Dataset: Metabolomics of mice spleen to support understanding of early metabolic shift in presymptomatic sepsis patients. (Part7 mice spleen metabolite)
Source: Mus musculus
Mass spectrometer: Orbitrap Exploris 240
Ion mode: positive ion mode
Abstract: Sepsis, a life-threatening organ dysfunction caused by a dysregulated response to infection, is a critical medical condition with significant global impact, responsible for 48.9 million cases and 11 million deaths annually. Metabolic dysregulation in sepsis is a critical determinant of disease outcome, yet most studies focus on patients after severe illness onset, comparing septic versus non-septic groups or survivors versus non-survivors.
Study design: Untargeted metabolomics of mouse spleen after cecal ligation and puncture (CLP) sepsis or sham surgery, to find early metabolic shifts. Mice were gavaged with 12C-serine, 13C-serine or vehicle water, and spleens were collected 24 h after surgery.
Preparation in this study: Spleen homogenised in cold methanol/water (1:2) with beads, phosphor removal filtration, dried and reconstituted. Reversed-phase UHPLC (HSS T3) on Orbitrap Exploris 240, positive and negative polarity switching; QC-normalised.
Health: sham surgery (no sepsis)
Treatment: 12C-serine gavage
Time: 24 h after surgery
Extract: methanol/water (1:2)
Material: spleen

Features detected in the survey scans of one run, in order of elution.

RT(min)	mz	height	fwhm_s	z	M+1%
6.96	115.075	3.1e5	15	-	-
6.97	301.152	2.7e6	3	-	-
6.97	713.127	2.6e6	3	2	51
6.97	713.378	2.2e6	3	-	-
6.97	529.921	2.0e6	4	3	105
6.97	437.274	1.8e6	3	-	-
6.97	712.877	1.5e6	3	1	50
6.97	180.102	1.4e6	4	-	-
6.97	570.904	6.9e5	3	-	-
6.97	570.703	6.4e5	3	-	-
6.97	570.502	6.3e5	3	-	-
6.97	821.837	4.4e5	3	-	-
6.97	88.076	3.8e5	73	-	-
6.97	950.163	3.6e5	3	-	-
6.97	88.265	3.2e5	3	-	-
6.97	88.321	3.0e5	3	-	-
6.98	622.418	9.4e5	3	-	-
6.98	682.336	9.4e5	3	2	70
6.98	311.142	9.1e5	3	-	-
6.98	933.287	7.7e5	5	-	-
6.98	622.131	6.7e5	3	-	-
6.98	622.330	4.9e5	7	-	-
6.99	709.484	3.0e6	3	-	-
6.99	777.411	2.3e6	3	2	49
6.99	763.422	2.0e6	3	2	49
6.99	500.344	1.7e6	3	-	-
6.99	763.171	1.4e6	3	2	122
6.99	320.207	1.3e6	3	-	-
6.99	610.938	1.2e6	3	-	-
6.99	777.160	1.2e6	3	2	151
6.99	679.118	1.1e6	3	2	42
6.99	611.139	8.7e5	3	-	-
6.99	678.868	8.1e5	3	2	126
6.99	642.533	6.7e5	3	-	-
6.99	610.738	6.1e5	3	-	-
6.99	611.340	5.9e5	4	-	-
6.99	642.132	5.2e5	3	-	-
6.99	611.541	5.0e5	3	-	-
6.99	621.930	4.7e5	6	-	-
6.99	436.209	4.0e5	5	-	-
6.99	700.042	3.5e5	5	-	-
6.99	231.170	3.1e5	3	-	-
7.01	802.915	2.8e6	3	-	-
7.01	802.418	1.7e6	3	1	56
7.01	736.396	1.1e6	3	3	141
7.01	382.210	1.1e6	3	-	-
7.01	642.333	8.8e5	3	-	-
7.01	552.800	7.7e5	3	-	-
7.01	185.165	5.7e5	7	-	-
7.01	642.734	5.6e5	3	-	-
7.01	750.224	5.2e5	3	-	-
7.01	886.464	4.2e5	3	-	-
7.01	758.370	3.9e5	3	-	-
7.01	203.086	3.8e5	13	-	-
7.02	318.181	1.8e6	3	-	-
7.02	801.385	1.3e6	4	2	85
7.02	113.060	1.3e6	3	-	-
7.02	423.275	8.9e5	3	2	43
7.02	704.337	8.5e5	3	2	77
7.02	819.423	8.2e5	3	-	-
7.02	772.383	7.1e5	3	-	-
7.02	728.090	7.1e5	3	-	-
7.02	591.311	7.0e5	3	-	-
7.02	783.470	5.3e5	3	-	-
7.02	720.308	5.2e5	4	2	59
7.02	77.040	4.2e5	3	-	-
7.03	747.420	3.1e6	3	-	-
7.03	462.568	2.9e6	4	3	91
7.03	747.219	2.5e6	3	-	-
7.03	733.012	2.2e6	3	-	-
7.03	747.621	2.0e6	3	-	-
7.03	659.752	1.8e6	3	-	-
7.03	81.875	1.6e6	3	-	-
7.03	747.019	1.5e6	3	1	42
7.03	733.414	1.4e6	3	-	-
7.03	81.930	1.3e6	3	-	-
7.03	659.952	1.1e6	3	-	-
7.03	691.864	9.6e5	3	2	52
7.03	934.023	9.1e5	3	-	-
7.03	692.114	8.8e5	3	-	-
7.03	819.624	8.6e5	3	-	-
7.03	733.613	8.0e5	3	-	-
7.03	732.812	7.8e5	3	-	-
7.03	916.266	7.5e5	2	-	-
7.03	916.516	5.8e5	3	-	-
7.03	81.986	5.5e5	3	-	-
7.03	820.026	5.4e5	3	-	-
7.03	829.181	5.0e5	3	-	-
7.03	763.323	5.0e5	3	-	-
7.03	549.794	4.9e5	3	-	-
7.03	933.522	4.7e5	7	-	-
7.03	934.525	4.7e5	3	-	-
7.03	346.234	4.5e5	4	-	-
7.03	663.948	3.9e5	3	-	-
7.03	553.693	3.2e5	3	-	-
7.04	747.855	3.2e6	4	2	93
7.04	659.351	3.0e6	3	-	-
7.04	659.551	3.0e6	3	-	-
7.04	778.433	2.6e6	3	3	122
7.04	733.212	1.8e6	3	-	-
